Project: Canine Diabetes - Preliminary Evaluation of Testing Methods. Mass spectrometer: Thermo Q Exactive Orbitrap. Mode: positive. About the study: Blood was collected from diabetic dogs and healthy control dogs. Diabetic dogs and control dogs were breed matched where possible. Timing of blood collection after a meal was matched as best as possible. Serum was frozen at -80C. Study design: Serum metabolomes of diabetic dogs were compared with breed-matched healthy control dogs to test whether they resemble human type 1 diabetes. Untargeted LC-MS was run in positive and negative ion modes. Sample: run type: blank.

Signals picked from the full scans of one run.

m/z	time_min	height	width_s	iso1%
73.5317	7.01	9.3e4	4	-
101.0597	7.02	1.3e5	18	-
90.5067	7.02	1.4e5	4	-
70.5141	7.02	6.8e4	32	-
102.0641	7.03	9.4e4	2	-
97.5144	7.03	3.5e5	267	-
83.5168	7.03	1.4e5	1	-
129.0542	7.03	8.5e4	5	-
82.0221	7.03	3.8e5	2	-
100.0289	7.03	3.5e5	210	-
134.0360	7.03	1.5e5	3	-
88.0232	7.04	2.9e5	3	-
111.0433	7.04	8.2e4	1	-
82.0221	7.05	4.3e5	9	-
73.5316	7.05	1.0e5	3	-
83.5169	7.05	1.8e5	1	-
91.5237	7.05	1.6e5	15	-
102.0060	7.05	1.6e5	18	-
99.0138	7.06	3.1e5	49	-
95.0438	7.06	1.4e5	29	-
82.0190	7.06	8.2e4	3	-
261.1301	7.06	2.5e5	3	12
208.1327	7.06	1.8e5	4	-
239.1482	7.06	2.9e5	3	15
256.1747	7.06	2.1e5	3	10
77.9985	7.06	1.8e5	8	-
284.2061	7.07	7.8e4	3	-
83.5169	7.09	1.5e5	2	-
90.0086	7.09	7.1e4	6	-
83.0372	7.09	6.7e4	5	-
88.5091	7.10	7.8e4	18	-
129.0543	7.11	6.6e4	3	-
83.5169	7.12	1.7e5	3	-
91.5236	7.12	1.6e5	3	-
77.9985	7.14	1.8e5	2	-
88.0756	7.14	2.0e5	4	-
88.0232	7.15	2.4e5	9	-
199.0290	7.16	8.3e4	102	-
83.5169	7.16	2.0e5	4	-
129.0543	7.16	7.1e4	4	-
90.5067	7.17	1.1e5	7	-
83.0373	7.19	7.6e4	3	-
77.9985	7.21	1.7e5	3	-
90.5067	7.21	1.3e5	2	-
82.0191	7.21	7.7e4	5	-
82.0221	7.21	4.2e5	2	-
91.5237	7.22	1.7e5	5	-
102.0625	7.22	1.3e5	4	-
90.5066	7.22	1.1e5	1	-
129.0543	7.23	6.9e4	5	-
82.0221	7.23	4.6e5	1	-
83.5169	7.23	1.6e5	2	-
181.0832	7.23	6.7e4	24	-
77.9985	7.24	1.7e5	2	-
102.0074	7.24	1.6e5	4	-
95.0438	7.25	1.6e5	15	-
88.0232	7.25	2.3e5	6	-
83.5168	7.25	1.8e5	2	-
90.5067	7.26	1.5e5	2	-
177.1130	7.26	8.2e4	5	-
82.0221	7.26	4.6e5	3	-
353.2185	7.26	6.8e4	4	-
77.9985	7.27	1.7e5	3	-
88.0757	7.27	2.1e5	9	-
105.0209	7.29	7.0e4	13	-
83.5167	7.29	1.5e5	1	-
73.5316	7.29	1.0e5	5	-
90.0085	7.30	6.9e4	14	-
82.0190	7.31	8.9e4	1	-
82.0221	7.32	4.4e5	2	-
305.1561	7.32	2.2e5	2	14
283.1744	7.32	2.2e5	2	12
102.1412	7.32	6.6e4	3	-
90.5066	7.33	1.2e5	2	-
73.5316	7.33	1.0e5	7	-
83.5169	7.34	1.8e5	5	-
91.5237	7.34	1.8e5	12	-
102.0643	7.34	8.0e4	2	-
82.0190	7.35	1.0e5	1	-
90.5067	7.36	1.4e5	3	-
88.0232	7.37	2.1e5	36	-
77.9985	7.37	1.6e5	3	-
225.1092	7.37	1.6e5	22	-
90.5028	7.37	1.2e5	6	-
102.0062	7.37	1.9e5	7	-
302.1952	7.37	9.4e4	2	-
146.0382	7.38	6.8e4	148	-
83.5169	7.39	1.6e5	1	-
90.0085	7.40	8.0e4	2	-
83.0373	7.41	7.2e4	2	-
82.0221	7.41	4.7e5	2	-
83.5169	7.42	1.8e5	2	-
77.9985	7.42	1.5e5	2	-
113.0959	7.43	4.7e5	2	8
82.0221	7.43	4.6e5	3	-
314.1798	7.44	9.9e4	2	-
73.5316	7.44	9.7e4	2	-
102.0610	7.45	2.0e5	13	-
77.9985	7.45	1.4e5	3	-
90.5068	7.45	1.3e5	7	-
101.9258	7.45	7.1e4	2	-
94.5209	7.45	8.0e4	103	-
144.0806	7.45	7.2e4	2	-
136.1119	7.46	2.5e5	3	12
73.5316	7.48	9.9e4	2	-
82.5184	7.48	6.8e4	7	-
82.0221	7.48	4.8e5	6	-
77.9985	7.48	1.4e5	2	-
91.5237	7.49	1.8e5	8	-
90.5491	7.50	1.1e5	5	-
91.5045	7.50	6.6e4	18	-
156.9657	7.50	8.1e4	149	-
77.9985	7.51	1.5e5	2	-
73.5316	7.51	1.0e5	2	-
83.5169	7.51	1.9e5	1	-
255.9433	7.51	1.1e5	216	-
349.1824	7.52	1.9e5	2	13
327.2004	7.52	1.1e5	2	-
90.0086	7.52	8.2e4	9	-
73.5317	7.53	1.1e5	1	-
83.0373	7.53	7.3e4	12	-
77.9985	7.54	1.4e5	2	-
117.0908	7.55	2.1e5	9	-
135.0620	7.55	1.5e5	8	-
123.5542	7.55	8.4e4	8	-
102.0067	7.55	2.0e5	9	-
166.1434	7.56	2.2e5	9	-
83.5168	7.56	1.7e5	1	-
90.5483	7.56	1.1e5	4	-
194.1747	7.57	2.3e5	9	11
131.1065	7.57	2.6e5	8	-
73.0648	7.57	2.3e5	10	3
77.9985	7.57	1.5e5	1	-
90.5066	7.58	1.4e5	3	-
82.0221	7.58	4.9e5	1	-
88.5091	7.58	8.6e4	20	-
84.0637	7.59	1.7e5	68	-
83.5169	7.59	2.1e5	2	-
95.0438	7.59	1.8e5	17	-
88.0757	7.60	2.1e5	8	-
90.5485	7.60	1.1e5	3	-
213.1095	7.60	6.7e4	4	-
73.5316	7.61	1.1e5	2	-
102.1414	7.62	7.0e4	2	-
83.5169	7.62	2.0e5	3	-
130.5088	7.64	2.1e5	161	-
73.5316	7.64	1.1e5	2	-
82.0191	7.64	9.8e4	2	-
358.2060	7.65	1.0e5	2	20
215.1249	7.65	4.1e5	6	11
193.1431	7.65	1.4e5	5	-
101.9253	7.65	7.9e4	2	-
90.5068	7.66	1.5e5	5	-
90.5485	7.66	1.2e5	3	-
88.5091	7.66	8.3e4	6	-
83.5169	7.67	2.1e5	2	-
77.9985	7.67	1.6e5	3	-
73.5316	7.67	1.1e5	1	-
88.0757	7.67	2.1e5	4	-
90.5027	7.67	1.1e5	5	-
91.5237	7.67	2.1e5	6	-
147.0306	7.68	1.8e5	220	-
195.0989	7.68	7.7e4	23	-
77.9985	7.68	1.4e5	1	-
388.2530	7.69	4.3e5	2	17
393.2084	7.69	9.1e4	2	23
371.2267	7.69	7.5e4	2	-
243.1822	7.70	7.5e4	6	-
83.5169	7.71	2.0e5	2	-
77.9985	7.71	1.6e5	1	-
90.5065	7.71	1.6e5	2	-
90.5486	7.71	1.2e5	3	-
109.0416	7.71	1.7e5	40	-
77.9985	7.72	1.5e5	1	-
73.5316	7.72	1.2e5	2	-
144.0806	7.72	7.2e4	4	-
125.0595	7.73	1.2e5	16	-
111.1166	7.73	3.2e5	2	12
82.5185	7.73	7.1e4	16	-
88.0757	7.74	2.1e5	2	-
82.0191	7.74	1.1e5	6	-
112.5196	7.74	7.3e4	26	-
70.5141	7.74	7.1e4	13	-
95.0438	7.74	1.8e5	4	-
218.9837	7.75	1.3e5	194	-
90.5065	7.75	1.7e5	2	-
77.9985	7.75	1.4e5	2	-
73.5316	7.76	1.0e5	1	-
88.5090	7.76	8.6e4	5	-
204.1380	7.76	8.3e4	3	-
90.5067	7.77	1.5e5	2	-
115.0753	7.78	3.4e5	4	6
83.5168	7.78	1.9e5	1	-
83.0373	7.78	7.3e4	3	-
99.0138	7.79	3.1e5	100	-
73.5316	7.79	1.1e5	2	-
95.0438	7.80	1.9e5	5	-
402.2326	7.81	9.8e4	2	11
102.0058	7.82	2.2e5	1	-
73.5316	7.82	1.2e5	2	-
83.5169	7.83	1.8e5	2	-
77.9985	7.83	1.6e5	3	-
73.5316	7.84	9.5e4	1	-
208.1326	7.84	7.6e4	3	-
91.5045	7.84	7.5e4	6	-
432.2796	7.84	3.6e5	2	19
90.5066	7.84	1.6e5	1	-
437.2350	7.84	6.7e4	2	-
73.5316	7.85	1.1e5	1	-
83.5169	7.85	2.2e5	1	-
91.5237	7.85	1.9e5	17	-
90.5066	7.86	1.4e5	1	-
79.0178	7.86	4.5e5	3	-
90.0086	7.87	8.8e4	24	-
77.9985	7.87	1.6e5	2	-
90.5065	7.87	1.4e5	2	-
73.5316	7.88	1.2e5	2	-
82.0192	7.88	1.1e5	6	-
91.5045	7.88	6.7e4	2	-
88.0757	7.89	2.2e5	13	-
83.5169	7.89	2.2e5	4	-
88.5090	7.89	1.1e5	7	-
77.9985	7.90	1.7e5	2	-
73.5316	7.90	1.2e5	2	-
94.5456	7.90	1.6e5	60	-
90.5067	7.91	1.7e5	5	-
102.0063	7.91	2.7e5	19	-
102.1410	7.92	9.7e4	3	-
77.9985	7.93	1.4e5	2	-
79.0178	7.93	4.2e5	2	-
101.9277	7.93	7.5e4	2	-
123.0402	7.94	1.1e5	212	-
101.9251	7.94	7.4e4	4	-
83.5168	7.94	2.0e5	1	-
82.0191	7.94	1.1e5	1	-
70.5141	7.95	7.0e4	45	-
79.0178	7.95	4.5e5	5	-
337.0883	7.96	1.3e5	3	20
73.5316	7.97	1.3e5	4	-
88.5090	7.97	9.8e4	4	-
476.3057	7.97	2.4e5	2	21
90.0085	7.98	9.8e4	7	-
88.0757	8.00	2.1e5	4	-
136.1118	8.00	1.2e5	2	-
91.5045	8.00	7.6e4	3	-
77.9985	8.01	1.6e5	7	-
90.5065	8.01	1.6e5	1	-
155.1175	8.01	1.4e5	2	5
73.5316	8.02	1.2e5	3	-
95.0438	8.03	2.2e5	6	-
90.5481	8.03	1.2e5	50	-
90.5066	8.04	1.6e5	2	-
73.5316	8.04	1.2e5	2	-
91.5045	8.04	7.5e4	4	-
83.0374	8.04	6.8e4	3	-
83.5169	8.04	2.1e5	3	-
167.0333	8.05	8.6e4	2	-
79.0178	8.05	4.4e5	2	-
149.0231	8.05	2.1e5	17	-
90.5068	8.06	1.6e5	1	-
144.0203	8.06	8.5e4	9	-
95.0438	8.06	2.1e5	2	-
82.0191	8.07	1.0e5	2	-
88.5090	8.07	8.9e4	8	-
79.0178	8.08	3.8e5	1	-
95.0438	8.09	2.1e5	5	-
520.3322	8.09	1.4e5	2	20
114.0733	8.09	1.2e5	78	-
90.5496	8.09	1.0e5	2	-
109.1013	8.09	1.0e5	7	-
82.5184	8.09	7.4e4	10	-
77.9985	8.10	1.8e5	3	-
127.1115	8.10	1.4e5	7	-
167.0334	8.10	8.5e4	1	-
79.0178	8.11	3.7e5	1	-
101.9249	8.11	1.1e5	3	-
90.0086	8.11	8.9e4	19	-
90.5067	8.11	1.7e5	3	-
102.1413	8.11	1.2e5	3	-
91.5237	8.12	1.8e5	39	-
77.9985	8.12	1.3e5	1	-
83.5169	8.12	2.2e5	3	-
88.5089	8.12	1.0e5	1	-
330.2027	8.13	9.6e4	2	-
79.0178	8.13	4.1e5	2	-
101.9277	8.13	6.9e4	3	-
90.5067	8.14	1.7e5	1	-
88.5090	8.15	8.4e4	3	-
90.5065	8.16	1.6e5	2	-
97.5337	8.16	9.9e4	80	-
102.1410	8.17	6.7e4	1	-
73.5316	8.17	1.3e5	5	-
163.0455	8.17	9.4e4	121	-
101.9255	8.17	7.0e4	2	-
169.0857	8.18	1.1e5	10	-
186.0184	8.18	1.8e5	308	-
83.5169	8.19	2.2e5	3	-
249.4936	8.19	9.1e4	6	-
88.5090	8.19	9.2e4	3	-
79.0178	8.20	3.7e5	3	-
90.5067	8.20	1.7e5	3	-
73.5316	8.20	1.2e5	1	-
564.3586	8.20	9.1e4	2	26
427.1852	8.20	9.0e4	2	25
83.5168	8.21	2.3e5	2	-
79.0178	8.21	3.8e5	2	-
73.5316	8.22	1.2e5	1	-
155.5045	8.22	1.1e5	50	-
188.1277	8.23	1.2e5	2	-
170.1173	8.23	1.1e5	2	-
77.9985	8.23	1.4e5	4	-
89.0080	8.23	6.6e4	15	-
73.5316	8.24	1.3e5	2	-
120.0555	8.24	7.3e4	3	-
79.0178	8.24	4.0e5	1	-
102.0623	8.24	2.2e5	2	-
88.5089	8.24	9.1e4	2	-
77.9985	8.25	1.6e5	2	-
82.0191	8.26	1.3e5	2	-
249.2427	8.26	1.3e5	19	-
83.0374	8.26	6.6e4	5	-
79.0178	8.27	3.7e5	1	-
95.0438	8.27	2.2e5	5	-
90.5068	8.27	1.9e5	4	-
83.5169	8.27	2.5e5	9	-
91.5045	8.27	7.8e4	10	-
102.1411	8.27	7.4e4	2	-
77.9985	8.31	1.5e5	2	-
82.5184	8.31	7.7e4	12	-
91.5045	8.31	8.3e4	3	-
91.0242	8.32	3.0e5	276	-
102.0068	8.32	2.6e5	18	-
73.5316	8.32	1.3e5	4	-
88.5090	8.32	1.0e5	8	-
95.0437	8.32	2.3e5	1	-
77.9985	8.33	1.5e5	2	-
231.1222	8.33	8.0e4	3	-
137.1322	8.34	1.8e5	4	13
79.0178	8.35	3.4e5	2	-
91.5045	8.35	7.9e4	7	-
99.0553	8.36	2.0e5	242	-
77.9985	8.36	1.6e5	4	-
102.1416	8.37	1.0e5	1	-
83.5168	8.37	2.3e5	3	-
209.1142	8.38	4.1e5	4	10
169.1219	8.38	1.8e5	7	-
146.4993	8.38	1.0e5	154	-
112.5196	8.38	8.7e4	31	-
79.0178	8.38	3.4e5	1	-
73.5316	8.38	1.4e5	3	-
235.0933	8.38	1.2e5	8	10
82.0191	8.38	1.2e5	5	-
151.1114	8.38	1.1e5	4	-
150.1275	8.39	1.2e5	4	-
102.0059	8.39	2.8e5	10	-
168.1091	8.39	1.7e5	2	28
79.0178	8.40	3.2e5	1	-
172.1328	8.40	2.3e5	13	17
194.1149	8.41	4.8e5	14	-
251.1846	8.41	2.7e5	5	11
273.1664	8.41	3.9e5	4	15
73.5316	8.41	1.2e5	2	-
88.5089	8.41	1.1e5	4	-
79.0178	8.41	3.3e5	2	-
83.5168	8.41	2.5e5	5	-
95.0437	8.41	2.1e5	2	-
101.9251	8.42	8.4e4	5	-
102.1411	8.43	1.1e5	2	-
90.0085	8.43	8.7e4	3	-
90.5064	8.43	1.8e5	1	-
145.1220	8.44	3.3e5	2	10
133.0647	8.44	1.4e5	2	-
153.5778	8.44	1.1e5	2	-
73.5316	8.44	1.1e5	2	-
102.1431	8.45	6.7e4	1	-
90.5067	8.46	1.7e5	2	-
79.0178	8.46	3.3e5	2	-
73.5316	8.47	1.3e5	1	-
227.9822	8.47	8.1e4	170	-
82.0191	8.48	1.3e5	5	-
77.9985	8.48	1.6e5	1	-
88.5090	8.48	9.6e4	4	-
207.1586	8.49	2.4e5	9	15
229.1405	8.49	2.3e5	8	-
238.1136	8.49	8.5e4	2	36
459.2550	8.49	6.9e4	2	-
437.2733	8.49	6.6e4	2	-
79.0178	8.50	3.5e5	3	-
82.0191	8.50	1.1e5	3	-
90.5064	8.50	1.6e5	2	-
77.9985	8.50	1.5e5	2	-
95.0437	8.51	2.4e5	5	-
83.0374	8.51	6.5e4	4	-
102.0620	8.51	2.7e5	2	-
102.1416	8.51	1.0e5	2	-
83.5168	8.51	2.5e5	3	-
95.0439	8.51	2.3e5	1	-
73.5316	8.51	1.4e5	2	-
77.9985	8.52	1.5e5	2	-
91.5045	8.52	8.4e4	7	-
